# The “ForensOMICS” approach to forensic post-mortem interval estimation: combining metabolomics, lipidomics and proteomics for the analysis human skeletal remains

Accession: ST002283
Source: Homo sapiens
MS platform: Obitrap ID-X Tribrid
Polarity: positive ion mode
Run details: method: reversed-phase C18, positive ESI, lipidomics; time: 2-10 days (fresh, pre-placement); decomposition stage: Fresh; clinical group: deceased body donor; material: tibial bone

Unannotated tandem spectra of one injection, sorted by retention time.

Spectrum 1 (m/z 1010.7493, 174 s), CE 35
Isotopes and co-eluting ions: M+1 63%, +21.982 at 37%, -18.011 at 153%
99.073 407
107.086 493
109.101 610
119.086 636
126.840 578
133.086 879
143.086 536
245.118 599
261.223 793
277.217 999
285.911 723
293.212 789
460.057 775
490.469 815
895.307 751

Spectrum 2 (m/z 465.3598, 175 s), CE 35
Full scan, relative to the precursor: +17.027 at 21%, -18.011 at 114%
67.054 357
70.065 392
88.000 188
109.102 344
193.999 223
283.047 212
342.212 190
447.414 173
465.359 999

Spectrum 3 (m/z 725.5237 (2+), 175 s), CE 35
131.070 94
133.086 999
173.460 288
177.113 499
199.126 104
221.139 270
243.152 77
265.165 80
341.343 135
353.218 75
385.369 89
397.245 79
717.513 89
725.521 144
960.598 97
1168.849 108
1212.876 84
1256.901 76

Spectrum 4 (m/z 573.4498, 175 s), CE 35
89.060 819
113.994 296
133.086 454
170.118 493
409.305 359
510.408 999
557.802 321

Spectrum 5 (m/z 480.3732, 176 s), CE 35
77.874 282
89.060 999
133.086 635
213.794 291
239.150 805
314.331 290
380.711 299
435.371 423

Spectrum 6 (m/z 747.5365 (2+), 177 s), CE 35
133.086 999
161.118 54
173.456 442
173.466 229
175.097 82
177.112 424
221.139 118
251.665 51
341.343 68
482.358 53
616.291 51
739.526 66
747.539 83
794.984 57
796.178 59
1213.892 61
1301.946 70
1317.006 67

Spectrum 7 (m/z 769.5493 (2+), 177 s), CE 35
133.086 999
147.356 176
147.366 94
173.457 343
173.467 98
177.113 626
199.126 153
221.139 296
229.652 101
309.191 108
341.343 163
385.369 128
761.036 124
769.550 272
1004.617 93
1169.861 119
1212.883 103
1256.909 110

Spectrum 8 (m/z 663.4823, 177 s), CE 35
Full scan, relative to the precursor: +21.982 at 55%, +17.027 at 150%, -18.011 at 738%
82.031 19
103.046 17
240.968 17
255.863 18
276.001 18
324.358 19
327.080 31
383.144 65
409.674 21
439.206 63
495.270 115
508.437 19
509.136 20
551.332 63
559.524 22
607.396 71
628.473 23
663.478 999

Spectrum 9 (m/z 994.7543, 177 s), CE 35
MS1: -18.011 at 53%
135.117 445
246.759 403
277.217 701
279.232 510
293.212 999
428.049 403
507.369 491
547.400 904
593.455 394
629.478 965
631.485 410
643.462 535
645.472 447
701.806 412
758.031 457
823.607 446
894.330 420
994.766 754

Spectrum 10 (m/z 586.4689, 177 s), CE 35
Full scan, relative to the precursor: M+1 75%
86.009 316
89.060 999
95.086 499
109.101 416
133.086 685
177.113 300
257.211 441
272.143 267
275.765 256
282.353 311
339.290 328
402.408 323
411.312 363
451.342 513
533.423 374
551.398 453
554.829 289
567.078 321

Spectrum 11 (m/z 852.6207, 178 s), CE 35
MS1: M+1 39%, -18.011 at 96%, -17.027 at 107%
95.086 672
97.101 684
103.089 579
107.086 822
109.101 960
117.946 656
117.988 649
121.161 735
126.171 655
147.081 719
154.192 742
192.040 796
196.126 842
205.090 914
255.245 990
265.274 872
266.088 879
352.138 999

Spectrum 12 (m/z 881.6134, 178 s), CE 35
91.054 38
95.049 51
95.086 43
97.955 38
98.040 46
109.101 66
135.117 55
141.048 45
259.864 65
291.340 64
312.273 75
461.726 71
470.826 66
493.725 63
527.193 73
596.789 84
659.684 74
881.618 999

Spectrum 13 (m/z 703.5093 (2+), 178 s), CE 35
133.086 999
147.343 114
147.352 279
147.362 138
147.364 195
147.372 129
173.456 420
173.465 288
177.113 394
221.138 158
307.168 93
376.894 95
385.368 126
428.116 90
706.901 112
842.652 109
1067.404 109
1248.141 127

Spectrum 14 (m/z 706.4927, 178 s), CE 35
89.060 509
95.078 163
133.087 325
148.867 149
184.075 282
227.130 123
263.287 143
331.305 130
367.221 134
555.952 145
643.462 184
646.507 212
706.501 999

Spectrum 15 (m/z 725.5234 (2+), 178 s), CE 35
133.086 999
173.457 439
173.467 118
177.112 615
199.126 202
221.139 350
251.665 107
265.165 143
309.192 109
341.343 210
353.219 134
385.370 222
717.008 155
725.523 201
916.565 111
917.573 112
961.603 113
1168.853 174

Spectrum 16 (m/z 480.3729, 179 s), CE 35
71.086 472
89.060 999
101.111 327
133.086 494
149.024 274
149.943 276
177.113 252
181.092 285
239.150 831
328.118 295
344.964 315
350.897 312
460.025 263
473.659 314

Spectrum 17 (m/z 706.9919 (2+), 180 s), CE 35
173.456 999
173.466 388
184.074 135
222.192 117
227.520 119
237.551 128
315.203 133
337.276 156
445.246 130
478.547 122
558.167 129
643.459 228
646.503 343
879.516 131
905.077 143
940.553 158
1010.581 160
1130.784 141

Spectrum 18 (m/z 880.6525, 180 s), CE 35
93.070 931
95.085 478
109.101 731
122.132 382
125.097 345
129.869 354
133.086 999
133.101 413
153.127 410
169.940 411
235.048 502
277.217 905
318.769 487
331.706 465
351.857 468
521.349 748
613.483 485
880.658 740

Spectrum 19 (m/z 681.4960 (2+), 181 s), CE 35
133.086 959
173.461 999
177.112 667
199.126 173
221.139 484
243.152 129
309.191 112
341.343 293
353.218 152
385.368 159
538.326 150
617.375 105
672.984 122
681.498 224
916.570 181
1036.768 121
1124.832 203
1125.833 163

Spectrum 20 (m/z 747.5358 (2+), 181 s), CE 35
133.086 490
146.954 92
160.350 75
173.457 999
173.467 264
177.112 237
199.125 96
206.144 92
220.686 90
221.139 95
291.115 92
332.125 85
418.965 93
510.997 92
514.880 98
567.980 91
1048.654 103
1377.343 99

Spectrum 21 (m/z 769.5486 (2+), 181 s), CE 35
133.086 351
135.310 70
173.457 999
173.467 204
177.112 146
189.206 91
194.597 86
286.032 90
299.882 108
312.794 89
391.988 97
514.443 100
762.979 94
1099.506 124
1438.682 120

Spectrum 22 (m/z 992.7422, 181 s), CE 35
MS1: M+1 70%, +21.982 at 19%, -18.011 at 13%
102.021 465
106.020 448
111.883 493
114.151 569
123.867 505
133.086 999
135.117 660
145.039 679
162.863 704
177.112 651
178.884 632
269.125 773
270.851 768
288.049 764
357.019 869
476.287 859
719.525 865
906.195 836

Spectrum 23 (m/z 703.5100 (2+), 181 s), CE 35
133.086 999
134.089 182
173.459 406
177.112 474
178.116 105
199.628 93
221.139 186
221.641 86
283.176 90
341.342 82
342.347 81
695.998 84
696.505 80
705.013 120
705.491 306
1038.777 79
1126.834 87
1258.914 81

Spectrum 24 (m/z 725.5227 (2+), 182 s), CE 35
133.086 999
173.455 222
173.464 398
177.112 489
199.125 109
221.139 242
229.652 74
265.164 85
309.191 91
341.343 151
385.369 86
717.007 72
784.495 71
872.543 71
960.598 81
1125.823 68
1212.884 80
1213.886 77

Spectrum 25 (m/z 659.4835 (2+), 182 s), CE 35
117.091 139
133.086 999
173.456 246
173.465 160
177.112 622
199.126 152
221.139 422
265.166 101
341.343 210
353.218 122
385.369 140
740.466 119
784.492 119
828.518 145
960.598 109
1036.772 131
1080.798 146
1124.827 103

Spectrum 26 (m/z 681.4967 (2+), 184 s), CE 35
133.086 925
134.089 186
173.458 999
173.468 161
177.112 431
221.139 143
221.641 112
227.128 143
277.217 117
293.212 252
367.249 130
534.966 113
629.477 303
647.488 227
673.984 120
679.429 108
813.072 116
1126.831 108

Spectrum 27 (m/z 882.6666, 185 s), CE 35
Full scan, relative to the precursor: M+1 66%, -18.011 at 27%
93.070 401
95.086 478
107.085 393
109.101 522
123.081 449
135.117 366
145.101 399
151.112 351
209.129 348
227.128 999
242.736 355
277.217 453
289.144 384
444.227 461
451.739 429
507.367 660
599.507 428
829.616 424

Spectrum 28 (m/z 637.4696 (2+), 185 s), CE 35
117.091 183
133.086 999
134.090 138
173.460 939
177.113 488
199.126 154
199.627 107
221.139 315
221.641 118
243.152 105
341.344 148
494.805 173
503.318 100
603.468 125
829.514 91
855.519 104
917.573 92
1037.779 188

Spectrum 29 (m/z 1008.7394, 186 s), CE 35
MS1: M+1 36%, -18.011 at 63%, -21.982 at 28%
109.102 999
121.101 939
140.053 546
145.101 527
157.943 561
159.117 678
165.128 530
190.976 640
199.971 546
210.897 590
275.201 825
277.217 756
291.196 868
326.759 692
448.877 657
491.376 656
832.729 697
966.891 882

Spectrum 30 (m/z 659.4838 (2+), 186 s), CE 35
117.091 186
133.086 999
147.336 97
147.355 234
147.364 142
147.375 120
173.456 396
173.466 205
177.112 334
199.126 182
221.139 255
230.568 82
239.149 85
265.165 81
283.175 104
327.201 100
341.343 133
1036.781 105

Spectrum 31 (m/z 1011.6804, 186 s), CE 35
103.032 75
105.070 73
109.102 61
122.993 74
128.888 77
165.910 89
196.804 110
566.958 106
812.788 102
923.587 214
1011.677 999

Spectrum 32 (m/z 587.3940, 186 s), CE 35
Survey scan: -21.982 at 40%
119.132 26
124.935 24
133.086 34
249.110 67
299.138 31
299.158 25
443.207 30
587.394 999

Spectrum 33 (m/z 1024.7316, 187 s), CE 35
109.101 322
131.975 208
133.102 167
138.829 210
152.844 163
184.236 217
221.243 213
227.128 343
238.801 212
277.217 340
293.212 260
301.945 236
474.025 250
481.573 241
499.106 271
560.609 322
911.713 283
1024.718 999

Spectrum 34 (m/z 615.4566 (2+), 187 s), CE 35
117.091 116
133.086 999
134.090 110
173.460 627
177.112 510
178.116 133
199.126 103
221.139 168
265.166 70
283.176 101
341.342 134
652.405 78
741.471 70
829.525 74
995.096 68
1004.687 74
1037.781 69
1134.500 77

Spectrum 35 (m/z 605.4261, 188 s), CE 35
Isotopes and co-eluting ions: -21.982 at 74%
95.085 24
130.901 19
184.074 26
184.217 17
225.896 17
364.324 29
587.470 32
597.041 21
605.426 999

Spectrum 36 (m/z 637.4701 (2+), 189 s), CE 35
133.086 999
173.458 985
177.112 364
181.605 104
221.138 158
251.665 106
297.621 108
345.267 111
348.590 104
372.834 125
485.968 106
499.624 118
569.545 110
603.461 167
629.457 131
629.956 188
897.658 114
973.974 117

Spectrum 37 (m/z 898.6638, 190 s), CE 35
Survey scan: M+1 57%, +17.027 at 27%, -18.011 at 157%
93.070 482
95.086 459
107.086 393
109.101 605
119.086 622
177.091 380
276.969 414
277.216 776
339.291 634
405.655 407
441.249 607
481.280 449
493.397 493
500.942 415
533.422 902
551.395 999
615.501 429
845.613 614

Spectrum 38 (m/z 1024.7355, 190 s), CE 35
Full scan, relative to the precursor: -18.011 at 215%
105.070 510
107.086 421
109.101 403
112.103 301
116.045 387
124.986 444
126.953 326
128.015 394
133.101 546
135.081 449
137.022 428
277.218 660
293.212 536
385.199 571
452.977 540
613.485 999
631.495 533
1003.085 544

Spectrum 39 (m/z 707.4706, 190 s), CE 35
115.118 377
149.164 317
184.074 541
285.865 316
303.035 444
369.226 439
389.982 341
443.163 331
451.233 999
461.254 710
519.368 878
591.394 535

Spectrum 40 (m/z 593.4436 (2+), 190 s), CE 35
131.071 113
133.086 999
155.099 150
173.458 554
177.113 653
199.125 128
221.139 406
341.342 166
450.277 165
591.363 118
635.387 128
652.410 130
679.414 107
696.441 180
723.438 122
740.468 134
767.464 114
948.724 194

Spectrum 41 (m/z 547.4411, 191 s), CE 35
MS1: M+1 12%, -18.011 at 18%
75.017 534
99.861 524
109.016 488
140.920 475
158.985 465
227.129 766
342.303 761
348.966 568
512.393 999

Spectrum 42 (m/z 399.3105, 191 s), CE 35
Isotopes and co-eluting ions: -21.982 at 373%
76.889 33
164.947 27
296.296 35
399.310 999

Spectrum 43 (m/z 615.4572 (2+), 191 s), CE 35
117.091 131
131.070 61
133.086 999
173.460 559
177.112 406
199.125 118
221.139 247
229.653 70
265.165 54
309.191 59
341.342 73
385.370 67
598.462 69
679.414 60
693.539 53
740.467 86
828.511 59
872.539 56

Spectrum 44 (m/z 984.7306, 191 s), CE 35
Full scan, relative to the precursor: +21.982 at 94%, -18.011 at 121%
105.070 47
105.145 34
107.086 30
109.101 77
114.102 37
117.070 37
121.101 41
151.112 44
160.002 54
243.222 54
277.216 72
359.240 56
491.588 57
493.585 63
495.001 58
787.082 58
811.222 65
984.721 999

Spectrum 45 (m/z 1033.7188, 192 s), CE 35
107.086 88
126.021 93
134.825 89
137.163 96
154.926 107
240.996 124
252.310 122
286.050 109
360.905 127
365.231 129
373.969 118
387.756 112
397.341 127
642.691 147
870.428 147
945.628 283
1015.697 173
1033.716 999

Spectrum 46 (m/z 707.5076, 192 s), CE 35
109.102 18
111.134 15
244.725 16
311.153 17
565.495 17
577.373 33
611.048 20
619.416 19
707.499 999

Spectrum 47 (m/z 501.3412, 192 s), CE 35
81.070 146
95.086 99
125.096 145
159.960 94
189.112 104
201.113 110
202.115 108
227.128 198
245.138 109
259.795 105
313.274 158
340.293 219
401.242 105
419.264 90
466.362 208
483.370 320
501.342 999

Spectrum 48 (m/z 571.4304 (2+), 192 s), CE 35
117.091 119
133.086 999
147.342 112
147.353 134
147.363 199
147.373 92
173.458 472
177.113 465
199.126 176
221.139 295
341.341 96
428.262 157
428.765 108
547.333 89
635.388 134
784.496 88
843.646 100
904.695 103

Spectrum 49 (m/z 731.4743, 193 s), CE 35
89.060 152
133.087 167
177.113 88
184.074 115
204.102 80
249.112 96
313.278 115
369.270 82
414.452 83
467.377 116
543.371 91
731.480 999

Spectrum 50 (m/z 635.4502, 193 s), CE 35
84.043 225
90.962 212
95.086 230
198.194 229
234.156 255
303.211 250
324.745 242
376.386 256
635.458 999

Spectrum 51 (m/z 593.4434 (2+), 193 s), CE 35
126.972 44
133.086 362
143.890 41
162.390 45
173.457 999
173.467 181
177.112 134
191.728 58
199.126 119
221.139 71
249.021 61
343.758 68
609.924 60
784.487 73
904.692 67
1147.980 61

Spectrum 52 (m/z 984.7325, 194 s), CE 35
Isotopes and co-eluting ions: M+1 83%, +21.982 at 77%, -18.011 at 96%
107.086 55
109.101 122
119.086 64
121.101 66
125.091 46
125.096 78
126.925 51
132.928 52
288.275 71
476.868 77
569.771 95
600.927 82
823.365 89
835.678 77
984.720 999

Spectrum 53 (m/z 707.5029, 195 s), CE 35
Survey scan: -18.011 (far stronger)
141.021 20
298.232 19
339.292 30
367.054 20
369.227 28
391.902 20
399.109 24
420.905 19
519.371 21
533.383 23
577.377 25
589.410 24
619.417 24
688.100 22
698.580 24
707.500 999

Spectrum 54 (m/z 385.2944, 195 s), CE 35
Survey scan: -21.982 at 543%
222.839 97
228.032 74
233.813 79
268.907 89
324.327 223
385.294 999

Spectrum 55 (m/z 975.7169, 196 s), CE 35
106.960 23
109.102 20
113.116 22
115.114 19
126.936 22
149.132 26
153.926 24
277.217 48
371.415 34
462.136 30
635.589 31
645.475 111
721.491 101
794.458 34
817.300 34
975.715 999

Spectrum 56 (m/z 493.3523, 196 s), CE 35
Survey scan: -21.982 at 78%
89.060 122
98.899 55
133.087 61
160.095 59
165.994 53
189.851 57
189.962 54
200.863 53
423.428 53
460.789 61
493.352 999

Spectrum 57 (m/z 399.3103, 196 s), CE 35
89.862 29
101.060 46
129.055 54
240.935 31
262.242 32
262.791 33
265.273 76
285.182 28
391.971 30
399.310 999

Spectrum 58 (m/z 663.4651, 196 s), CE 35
95.011 168
99.876 173
109.101 186
139.865 183
205.104 169
227.060 179
239.949 158
251.737 181
327.079 386
351.217 996
383.143 364
439.207 632
495.269 999
524.542 174
551.333 535
603.725 194
607.395 865
645.474 259

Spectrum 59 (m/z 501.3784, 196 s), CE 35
250.065 552
319.138 701
409.275 532
466.363 999

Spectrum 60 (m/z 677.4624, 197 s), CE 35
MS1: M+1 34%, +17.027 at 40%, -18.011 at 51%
91.108 22
95.086 41
97.101 22
100.058 21
107.085 26
125.097 24
138.157 20
138.894 21
227.128 58
229.144 20
273.965 19
313.273 59
314.277 49
421.220 30
472.372 28
492.455 19
505.350 34
677.459 999

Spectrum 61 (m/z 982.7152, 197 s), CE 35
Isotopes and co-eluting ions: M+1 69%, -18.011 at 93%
99.080 516
109.065 590
135.045 585
176.142 779
437.058 876
555.033 978
603.466 877
672.365 942
686.467 999
741.799 851
790.279 920

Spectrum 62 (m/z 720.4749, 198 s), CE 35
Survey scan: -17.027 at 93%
89.060 112
91.034 92
109.102 73
115.954 87
142.846 93
155.030 86
184.075 248
231.887 82
323.821 90
519.305 84
568.544 104
674.528 87
720.484 999

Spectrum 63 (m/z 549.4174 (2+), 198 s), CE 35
133.086 978
173.458 999
177.112 754
199.126 192
221.139 459
341.342 153
406.251 228
406.751 238
431.282 121
540.903 142
547.334 130
591.358 282
635.388 165
679.412 146
696.443 134
816.637 169
860.671 176
904.692 140

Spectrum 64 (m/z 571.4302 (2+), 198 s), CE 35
117.091 125
133.086 787
173.454 502
173.464 999
177.112 449
189.362 95
199.125 169
221.139 384
243.153 100
265.165 142
279.004 114
283.176 103
309.192 147
341.341 131
372.234 143
554.436 250
635.381 110
652.415 114

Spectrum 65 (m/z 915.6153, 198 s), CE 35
106.076 35
109.101 74
119.086 38
213.887 54
220.055 49
227.129 69
233.074 56
234.793 52
321.998 58
339.244 53
368.362 62
405.492 62
446.738 58
494.392 57
791.557 59
844.422 60
895.238 62
915.617 999

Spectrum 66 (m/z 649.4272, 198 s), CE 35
81.070 725
101.119 536
102.943 434
206.264 565
208.016 512
268.268 497
277.214 479
293.215 507
296.322 496
340.053 557
631.496 999

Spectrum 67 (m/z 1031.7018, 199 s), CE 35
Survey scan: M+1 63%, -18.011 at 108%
194.190 109
229.090 128
396.378 110
719.151 135
912.557 130
943.615 144
1031.706 999

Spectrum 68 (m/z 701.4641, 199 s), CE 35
81.070 103
83.086 90
89.060 96
93.070 124
95.086 95
97.102 113
125.097 77
133.087 94
189.114 92
213.114 87
227.130 191
339.292 113
340.297 120
401.221 92
529.356 68
530.757 86
666.473 193
701.468 999

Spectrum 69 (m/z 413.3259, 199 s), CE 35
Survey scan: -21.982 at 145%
68.013 24
70.065 35
130.086 72
208.019 25
251.116 25
368.318 37
373.747 26
399.420 28
413.326 999

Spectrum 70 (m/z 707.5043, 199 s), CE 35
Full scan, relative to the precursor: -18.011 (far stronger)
105.055 17
107.086 16
281.137 20
286.904 17
318.362 16
369.228 20
425.216 17
484.708 18
533.386 31
616.719 17
619.422 59
696.724 17
707.499 999

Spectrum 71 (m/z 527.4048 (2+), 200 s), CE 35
102.068 110
133.086 999
147.354 215
147.363 113
173.460 513
177.112 534
199.125 138
221.139 379
265.166 116
327.202 164
384.237 342
384.738 106
503.307 117
510.411 163
547.335 192
591.362 192
696.437 140
860.671 108

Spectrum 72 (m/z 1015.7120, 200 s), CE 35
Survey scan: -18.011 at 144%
109.101 28
142.024 31
145.148 33
212.838 30
219.247 33
237.267 31
249.021 35
276.008 35
290.687 38
291.028 36
317.901 39
358.694 40
380.661 36
432.930 36
496.879 37
927.619 101
997.702 43
1015.703 999

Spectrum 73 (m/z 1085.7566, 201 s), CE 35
163.005 16
207.171 18
231.809 16
296.973 18
331.299 18
496.826 20
538.456 20
723.889 19
1079.926 24
1085.755 999

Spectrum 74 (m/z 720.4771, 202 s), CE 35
95.086 64
109.102 81
119.025 62
133.087 65
184.075 130
213.201 60
234.921 68
264.702 68
299.828 56
355.907 54
503.703 58
515.954 61
516.130 60
532.370 66
637.780 61
720.482 999
